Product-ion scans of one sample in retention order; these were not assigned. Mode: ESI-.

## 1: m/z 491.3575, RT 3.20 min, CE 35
m/e: 84.0776; 96.9594; 147.9487; 205.2366; 260.9262; 355.3195; 377.6774; 431.4237
Abundance: 8; 100; 9; 10; 10; 25; 11; 10

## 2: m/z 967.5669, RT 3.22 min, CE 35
m/e: 99.9658; 121.9541; 251.9778; 263.1492; 307.7798; 351.1380; 494.2663; 589.9385; 722.1588
Abundance: 50; 51; 90; 78; 78; 84; 87; 100; 75

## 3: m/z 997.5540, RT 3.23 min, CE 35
m/e: 236.1022; 554.2375; 629.4047; 961.5765; 997.5524
Abundance: 4; 6; 6; 100; 10

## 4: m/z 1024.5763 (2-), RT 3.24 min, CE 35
m/e: 173.4045; 174.3729; 179.5223; 232.1091; 320.1617; 379.2251; 418.2087; 551.2719; 663.3205; 693.3325; 693.8338; 803.8738; 838.4897; 868.5078; 869.0110; 890.5196; 891.0244; 944.5920; 950.0754; 961.5788; 978.5731; 979.0475; 979.5475; 988.6108; 1024.5789; 1224.1959; 1287.7178; 1736.9961; 1755.0607
Abundance: 76; 4; 4; 4; 5; 4; 7; 6; 9; 10; 8; 5; 6; 12; 12; 6; 7; 26; 5; 27; 7; 12; 5; 100; 48; 5; 5; 5; 6

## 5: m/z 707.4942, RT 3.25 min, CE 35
m/e: 116.0719; 168.1145; 186.1251; 397.2466; 432.3607; 450.3717; 480.3826; 661.4938
Abundance: 7; 6; 4; 5; 25; 22; 11; 100

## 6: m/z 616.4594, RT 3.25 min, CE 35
m/e: 333.2093; 350.2356; 375.2376; 392.2460; 462.2844; 480.2955; 570.3450; 616.4594
Abundance: 3; 32; 2; 7; 2; 13; 7; 100

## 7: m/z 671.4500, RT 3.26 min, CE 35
m/e: 160.9716; 406.3428; 411.8082; 424.3528; 454.3646; 458.9825; 635.4740; 671.4514
Abundance: 7; 35; 8; 38; 20; 7; 100; 59

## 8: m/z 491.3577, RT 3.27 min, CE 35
m/e: 82.0537; 88.8962; 96.9596; 98.0471; 118.9389; 125.1473; 189.9227; 221.9663; 273.1826; 355.3200; 392.1070; 431.4275
Abundance: 55; 58; 100; 58; 54; 49; 67; 54; 52; 96; 50; 70

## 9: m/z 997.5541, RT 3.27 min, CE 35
m/e: 282.0515; 295.8693; 365.1615; 535.3409; 540.2297; 553.4764; 557.2726; 629.3979; 643.0827; 648.8301; 832.5109; 961.5768; 997.5600
Abundance: 4; 4; 5; 5; 5; 4; 4; 5; 5; 5; 5; 100; 6

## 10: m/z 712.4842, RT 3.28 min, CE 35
m/e: 116.0716; 144.1450; 198.7764; 211.2158; 310.3279; 406.3456; 419.3483; 576.4341; 649.4946; 676.5118; 712.4898
Abundance: 8; 9; 10; 9; 10; 14; 13; 21; 50; 46; 100

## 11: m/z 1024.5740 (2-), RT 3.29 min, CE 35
m/e: 173.4082; 173.8939; 204.2672; 222.6306; 312.1909; 313.6040; 418.2087; 548.7828; 551.2709; 552.2698; 599.0016; 633.8798; 663.3196; 693.3331; 693.8365; 715.3442; 733.6205; 803.8792; 808.9827; 868.5076; 869.0084; 890.5282; 944.5920; 961.5705; 979.5524; 988.6069; 1024.5773; 1234.0360; 1305.1899; 1553.8481; 1747.2876
Abundance: 55; 5; 5; 5; 5; 5; 7; 5; 10; 7; 5; 5; 11; 24; 12; 8; 6; 9; 7; 28; 7; 10; 19; 7; 6; 100; 33; 6; 6; 7; 7

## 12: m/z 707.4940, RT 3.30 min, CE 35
m/e: 116.0719; 168.1145; 186.1250; 397.2465; 432.3607; 450.3715; 480.3824; 661.4938
Abundance: 6; 6; 5; 6; 25; 30; 11; 100

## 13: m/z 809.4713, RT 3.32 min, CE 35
m/e: 100.9329; 115.9200; 158.9747
Abundance: 62; 40; 100

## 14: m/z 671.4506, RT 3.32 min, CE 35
m/e: 133.8562; 224.2291; 254.1405; 269.7202; 510.9423
Abundance: 97; 82; 100; 86; 86

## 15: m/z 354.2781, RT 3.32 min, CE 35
m/e: 98.9615; 120.0867; 249.2076; 354.2790
Abundance: 16; 18; 17; 100

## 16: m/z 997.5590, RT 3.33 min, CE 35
m/e: 137.0973; 151.9759; 216.8398; 263.9456; 402.7255; 469.7477; 529.6528; 789.3588; 961.5807
Abundance: 9; 10; 10; 12; 11; 12; 11; 16; 100

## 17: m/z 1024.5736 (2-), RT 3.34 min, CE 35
m/e: 173.4079; 179.8596; 254.0915; 289.6927; 331.9468; 551.2703; 588.2963; 656.4252; 693.3318; 804.3725; 869.0054; 882.3737; 944.5948; 988.6011; 1024.5753; 1917.3744
Abundance: 100; 6; 6; 6; 6; 7; 7; 9; 10; 8; 10; 7; 16; 85; 23; 11

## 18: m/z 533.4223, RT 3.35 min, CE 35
m/e: 143.1072; 255.2317; 269.2125; 487.3782; 510.5450; 533.4207
Abundance: 66; 42; 23; 23; 20; 100

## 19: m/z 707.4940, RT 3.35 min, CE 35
m/e: 116.0718; 168.1145; 186.1250; 397.2468; 432.3607; 450.3716; 480.3823; 503.4100; 661.4937
Abundance: 8; 6; 5; 8; 29; 27; 12; 6; 100

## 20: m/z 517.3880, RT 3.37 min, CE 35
m/e: 164.0472; 173.0600; 188.0833; 189.0912; 202.0986; 341.3049; 383.2941; 398.3175; 413.3409; 419.3509; 419.4241; 463.4140; 473.4825; 481.4246; 499.4618; 517.3881
Abundance: 25; 6; 1; 1; 1; 1; 2; 10; 22; 1; 7; 4; 5; 30; 16; 100

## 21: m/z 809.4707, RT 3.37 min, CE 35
m/e: 100.9329; 115.9200; 156.8941; 158.9746; 173.0328; 178.2147; 228.9316; 287.8773; 657.5295
Abundance: 57; 31; 10; 100; 10; 10; 11; 13; 14

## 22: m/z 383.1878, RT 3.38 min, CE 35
m/e: 84.9381; 99.9251; 100.9329; 115.9199; 116.9278; 339.1974; 371.1877; 383.1876
Abundance: 4; 10; 6; 3; 40; 3; 3; 100

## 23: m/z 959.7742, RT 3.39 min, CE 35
m/e: 432.3571; 450.3679; 480.3784; 675.5036
Abundance: 22; 22; 16; 100

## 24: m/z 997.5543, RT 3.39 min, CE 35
m/e: 500.3472; 629.4051; 636.9719; 697.3330; 794.4820; 961.5767; 997.5519
Abundance: 4; 6; 4; 4; 6; 100; 13

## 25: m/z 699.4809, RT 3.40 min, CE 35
m/e: 130.0876; 168.1145; 186.1250; 254.2490; 323.3331; 369.3383; 406.3449; 408.3515; 424.3555; 425.2766; 425.3587; 426.3605; 454.3662; 565.3801; 663.5090; 665.5152
Abundance: 12; 11; 8; 7; 6; 40; 48; 6; 40; 6; 4; 6; 16; 17; 100; 34

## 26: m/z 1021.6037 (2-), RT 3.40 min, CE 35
m/e: 158.1045; 173.4024; 173.4123; 219.5320; 238.2171; 245.2298; 268.4743; 294.4051; 961.5789; 978.6022; 988.6014; 1024.5718; 1137.5626
Abundance: 8; 100; 43; 8; 8; 7; 9; 10; 24; 13; 77; 52; 8

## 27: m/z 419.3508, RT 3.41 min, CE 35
m/e: 68.0891; 71.0943; 77.0539; 125.8783; 165.1303; 244.1379; 255.2897; 260.7507; 265.7984; 309.7697; 320.7691; 419.3510
Abundance: 15; 18; 17; 15; 13; 18; 15; 14; 16; 15; 14; 100

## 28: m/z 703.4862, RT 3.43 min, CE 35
m/e: 183.0188; 192.0826; 213.2719; 223.8887; 228.9108; 355.8992; 407.3499; 425.3593; 517.3881; 518.3954; 665.5160
Abundance: 21; 24; 20; 19; 20; 19; 34; 33; 45; 73; 100

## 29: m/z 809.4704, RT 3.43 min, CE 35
m/e: 89.9473; 96.0062; 100.9329; 115.9198; 127.8450; 142.8827; 207.1146; 255.0139; 605.4613
Abundance: 25; 25; 100; 43; 34; 38; 43; 47; 95

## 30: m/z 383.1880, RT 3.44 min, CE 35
m/e: 84.9380; 99.9251; 100.9329; 115.9202; 116.9278; 156.0257; 184.9987; 239.0383; 339.1970; 383.1877
Abundance: 6; 16; 9; 4; 47; 2; 2; 2; 4; 100

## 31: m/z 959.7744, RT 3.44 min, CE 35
m/e: 99.0946; 277.1821; 280.2625; 338.2836; 364.9756; 377.7634; 432.3575; 450.3680; 480.3759; 493.9402; 500.6526; 675.5042
Abundance: 4; 8; 8; 7; 8; 7; 29; 31; 16; 8; 8; 100

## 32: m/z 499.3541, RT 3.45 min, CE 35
m/e: 79.9101; 88.9552; 167.1886; 178.0037; 249.2075; 326.1396; 372.9992; 406.9944; 453.3336
Abundance: 70; 69; 78; 77; 70; 70; 70; 80; 100

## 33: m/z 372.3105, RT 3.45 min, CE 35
m/e: 96.0697; 136.1416; 219.8613; 238.0042; 260.7616; 262.1830; 287.0569; 293.2631; 341.8995
Abundance: 87; 79; 90; 88; 93; 95; 81; 90; 100

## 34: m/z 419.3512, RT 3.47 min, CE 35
m/e: 182.0115; 344.3119; 344.9226; 386.2196; 419.3527
Abundance: 34; 35; 39; 34; 100

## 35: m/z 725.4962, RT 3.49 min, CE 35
m/e: 130.0875; 168.1145; 186.1253; 349.2870; 425.2783; 432.3609; 450.3716; 480.3823; 689.5252; 725.5023
Abundance: 11; 9; 6; 6; 8; 44; 40; 16; 100; 65

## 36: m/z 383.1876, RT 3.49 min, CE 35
m/e: 67.0508; 116.9277; 145.1185; 383.1879
Abundance: 14; 38; 16; 100

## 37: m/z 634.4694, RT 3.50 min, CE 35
m/e: 87.8638; 89.9281; 183.0507; 239.8141; 243.8169; 262.7439; 350.2359; 368.7690; 408.2412; 598.4319; 634.4700
Abundance: 3; 3; 3; 3; 3; 3; 17; 3; 3; 3; 100

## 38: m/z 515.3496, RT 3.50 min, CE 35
m/e: 82.0950; 134.9451; 174.9550; 206.1615; 242.9424; 245.7421; 310.9302; 457.4296; 469.3771; 483.3465; 493.1890
Abundance: 22; 23; 100; 23; 44; 24; 32; 22; 32; 23; 22

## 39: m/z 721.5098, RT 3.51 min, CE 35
m/e: 130.0876; 168.1146; 186.1251; 411.2621; 432.3608; 450.3717; 480.3827; 675.5095
Abundance: 7; 7; 5; 7; 32; 32; 16; 100

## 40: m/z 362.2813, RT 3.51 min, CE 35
m/e: 61.9877; 78.4228; 103.0672; 120.2436; 143.5710; 161.4346; 173.4013; 173.4108; 191.2303; 304.6138
Abundance: 30; 21; 20; 20; 22; 23; 87; 100; 21; 22

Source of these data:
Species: Homo sapiens
Mass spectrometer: Obitrap ID-X Tribrid
Method: HILIC, negative ESI, metabolomics
Material: tibial bone
Time: 872 days post-mortem
Decomposition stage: Skeletonised
Clinical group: deceased body donor
Title: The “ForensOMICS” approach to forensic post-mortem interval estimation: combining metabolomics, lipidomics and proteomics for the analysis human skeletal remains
